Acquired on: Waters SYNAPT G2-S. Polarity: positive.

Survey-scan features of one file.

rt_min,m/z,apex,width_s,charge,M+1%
7.46,479.263,8.0e2,16,-,-
7.46,315.194,5.6e2,28,-,-
7.46,464.281,4.6e2,13,-,-
7.46,151.923,2.9e2,20,-,-
7.46,142.967,2.8e2,52,-,-
7.46,195.138,2.5e2,28,-,-
7.51,181.072,6.9e2,20,-,-
7.51,401.230,6.1e2,25,-,-
7.51,405.170,2.7e2,20,-,-
7.59,149.023,1.5e3,20,-,-
7.59,471.254,5.4e2,28,-,-
7.59,495.257,4.9e2,31,-,-
7.59,537.264,2.7e2,36,-,-
7.65,493.276,2.0e3,16,1,12
7.65,537.302,1.3e3,12,1,17
7.65,184.886,6.6e2,64,-,-
7.65,178.123,1.9e2,71,-,-
7.71,268.264,1.7e3,15,-,-
7.71,433.183,5.1e2,28,-,-
7.71,132.055,4.5e2,36,-,-
7.71,174.126,2.5e2,44,-,-
7.79,195.914,4.5e2,21,-,-
7.79,491.264,4.0e2,20,-,-
7.84,421.219,1.8e3,20,-,-
7.84,138.980,3.2e2,80,-,-
7.92,259.166,6.5e2,32,-,-
7.92,125.971,2.7e2,52,-,-
7.92,229.068,1.6e2,36,-,-
7.98,226.159,3.5e2,44,-,-
7.98,265.180,3.0e2,28,-,-
7.98,116.962,1.8e2,36,-,-
8.06,293.208,4.5e2,28,-,-
8.06,182.961,3.3e2,80,-,-
8.11,345.204,5.4e2,20,-,-
8.11,140.991,4.9e2,44,-,-
8.11,239.090,3.5e2,75,-,-
8.11,230.143,3.2e2,33,-,-
8.11,283.222,2.3e2,31,-,-
8.17,307.188,1.8e3,15,-,-
8.17,351.213,5.6e2,20,-,-
8.17,259.170,2.5e2,35,-,-
8.17,218.108,2.3e2,36,-,-
8.17,339.178,1.3e2,32,-,-
8.25,194.118,8.4e2,153,-,-
8.25,142.989,5.6e2,24,-,-
8.25,215.889,5.2e2,99,-,-
8.25,284.816,2.9e2,36,-,-
8.25,118.967,2.0e2,28,-,-
8.25,122.097,1.9e2,31,-,-
8.31,367.244,1.6e3,21,-,-
8.31,207.111,3.8e2,39,-,-
8.31,119.958,3.1e2,67,-,-
8.31,327.192,2.8e2,39,-,-
8.31,130.066,1.4e2,23,-,-
8.38,271.187,1.7e3,20,-,-
8.38,241.178,1.1e3,21,-,-
8.38,165.991,9.3e2,84,-,-
8.38,102.955,6.3e2,124,-,-
8.38,268.299,4.4e2,16,-,-
8.38,291.193,3.0e2,31,-,-
8.38,235.131,2.9e2,47,-,-
8.38,128.958,2.6e2,80,-,-
8.44,126.960,1.2e3,104,-,-
8.44,100.510,8.6e2,87,-,-
8.44,385.179,7.2e2,41,-,-
8.44,436.344,7.0e2,24,-,-
8.44,143.981,5.6e2,128,-,-
8.44,329.209,4.9e2,16,-,-
8.44,137.965,3.4e2,108,-,-
8.44,337.321,2.2e2,20,-,-
8.44,533.215,1.9e2,39,-,-
8.52,174.090,5.0e2,23,-,-
8.52,153.066,3.0e2,39,-,-
8.52,120.082,2.9e2,51,-,-
8.52,101.510,1.7e2,24,-,-
8.64,117.960,1.3e3,124,-,-
8.64,263.199,6.5e2,20,-,-
8.64,167.986,3.6e2,67,-,-
8.64,141.936,3.0e2,67,-,-
8.64,158.964,2.6e2,64,-,-
8.64,146.980,1.9e2,28,-,-
8.71,243.884,7.8e2,117,-,-
8.71,105.034,4.2e2,23,-,-
8.77,313.234,2.2e3,16,-,-
8.77,625.359,1.9e3,28,-,-
8.77,430.389,1.9e3,12,-,-
8.77,615.344,1.6e3,16,-,-
8.77,606.332,3.4e2,33,-,-
8.77,138.973,2.6e2,92,-,-
8.85,579.351,1.2e3,13,-,-
8.85,277.214,1.1e3,23,-,-
8.85,279.192,7.5e2,23,-,-
8.85,143.959,5.6e2,140,-,-
8.85,239.087,3.1e2,40,-,-
8.91,149.024,2.2e3,20,-,-
8.91,133.064,1.6e3,116,-,-
8.91,319.224,4.8e2,56,-,-
8.91,133.975,4.5e2,68,-,-
8.91,235.205,3.9e2,81,-,-
8.91,181.074,3.4e2,48,-,-
8.99,101.965,3.7e2,144,-,-
8.99,145.955,3.3e2,88,-,-
9.05,603.343,5.2e2,35,-,-
9.05,182.962,3.9e2,20,-,-
9.05,133.087,3.3e2,37,-,-
9.10,283.224,2.1e3,20,-,-
9.10,226.159,1.4e3,15,-,-
9.10,327.250,9.6e2,17,-,-
9.10,321.240,6.7e2,28,-,-
9.18,313.213,2.2e3,28,-,-
9.18,350.266,2.2e3,25,1,31
9.18,369.351,2.1e3,23,1,27
9.18,550.430,2.1e3,20,1,40
9.18,291.229,1.2e3,45,-,-
9.18,366.241,8.2e2,25,-,-
9.24,368.423,2.2e3,12,-,-
9.24,166.084,8.9e2,37,-,-
9.24,619.437,8.1e2,24,1,39
9.24,349.234,4.7e2,23,-,-
9.32,399.214,1.3e3,13,1,25
9.32,138.055,6.4e2,85,-,-
9.32,165.048,2.7e2,28,-,-
9.38,305.245,1.2e3,20,-,-
9.38,156.042,5.8e2,109,-,-
9.38,252.877,5.0e2,99,-,-
9.38,345.240,4.6e2,20,-,-
9.38,242.848,3.6e2,53,-,-
9.38,365.105,3.5e2,56,-,-
9.38,621.273,3.2e2,17,-,-
9.46,327.100,1.2e3,25,-,-
9.46,535.324,1.2e3,12,-,-
9.46,622.469,8.5e2,20,-,-
9.46,236.167,8.4e2,109,-,-
9.46,343.130,7.4e2,33,-,-
9.46,332.331,7.3e2,84,-,-
9.46,152.022,6.3e2,28,-,-
9.46,359.105,5.8e2,23,-,-
9.46,343.074,5.1e2,20,-,-
9.46,268.853,4.9e2,20,-,-
9.46,104.071,4.0e2,68,-,-
9.46,302.079,3.7e2,69,-,-
9.46,153.066,3.4e2,25,-,-
9.46,285.132,3.0e2,23,-,-
9.46,517.370,2.9e2,17,-,-
9.52,166.084,1.1e3,120,-,-
9.52,684.201,8.1e2,25,1,48
9.52,284.814,7.4e2,52,-,-
9.52,220.111,7.1e2,76,-,-
9.52,449.198,5.7e2,96,-,-
9.52,706.133,5.4e2,28,-,-
9.52,577.246,4.6e2,56,-,-
9.58,735.518,1.1e3,15,-,-
9.58,373.231,1.1e3,15,-,-
9.58,201.073,1.0e3,153,-,-
9.58,389.207,9.6e2,16,-,-
9.58,427.245,9.2e2,15,-,-
9.58,405.172,9.1e2,112,-,-
9.58,351.252,6.9e2,23,-,-
9.58,215.088,6.8e2,71,-,-
9.58,319.262,6.6e2,20,-,-
9.58,707.124,5.6e2,28,-,-
9.58,303.107,4.9e2,15,-,-
9.58,445.167,4.8e2,48,-,-
9.58,336.126,4.8e2,68,-,-
9.58,329.229,4.6e2,64,-,-
9.58,575.410,4.2e2,32,-,-
9.58,195.088,4.1e2,25,-,-
9.58,141.067,4.0e2,61,-,-
9.58,280.096,3.8e2,96,-,-
9.58,182.191,2.5e2,219,-,-
9.66,371.254,2.2e3,16,-,-
9.66,171.150,1.9e3,212,-,-
9.66,171.100,1.4e3,260,-,-
9.66,301.075,1.4e3,133,-,-
9.66,383.276,1.3e3,32,-,-
9.66,114.067,1.2e3,97,-,-
9.66,339.250,1.0e3,28,-,-
9.66,353.208,9.7e2,20,-,-
9.66,185.115,8.1e2,136,-,-
9.66,316.762,6.3e2,56,-,-
9.66,705.132,5.8e2,40,-,-
9.66,429.315,5.1e2,36,-,-
9.66,136.022,4.9e2,128,-,-
9.66,258.278,4.7e2,43,-,-
9.66,399.249,4.5e2,69,-,-
9.66,195.123,4.2e2,48,-,-
9.66,160.097,4.1e2,76,-,-
9.66,151.097,4.1e2,45,-,-
9.66,350.253,3.9e2,33,-,-
9.66,533.218,3.8e2,128,-,-
9.66,121.040,3.2e2,92,-,-
9.66,132.077,3.1e2,53,-,-
9.71,282.279,2.1e3,25,-,-
9.71,200.863,2.0e3,69,-,-
9.71,187.126,1.3e3,248,-,-
9.71,531.384,8.6e2,28,-,-
9.71,300.788,6.4e2,33,-,-
9.71,462.857,6.4e2,33,-,-
9.71,247.166,5.5e2,63,-,-
9.71,413.287,4.6e2,40,-,-
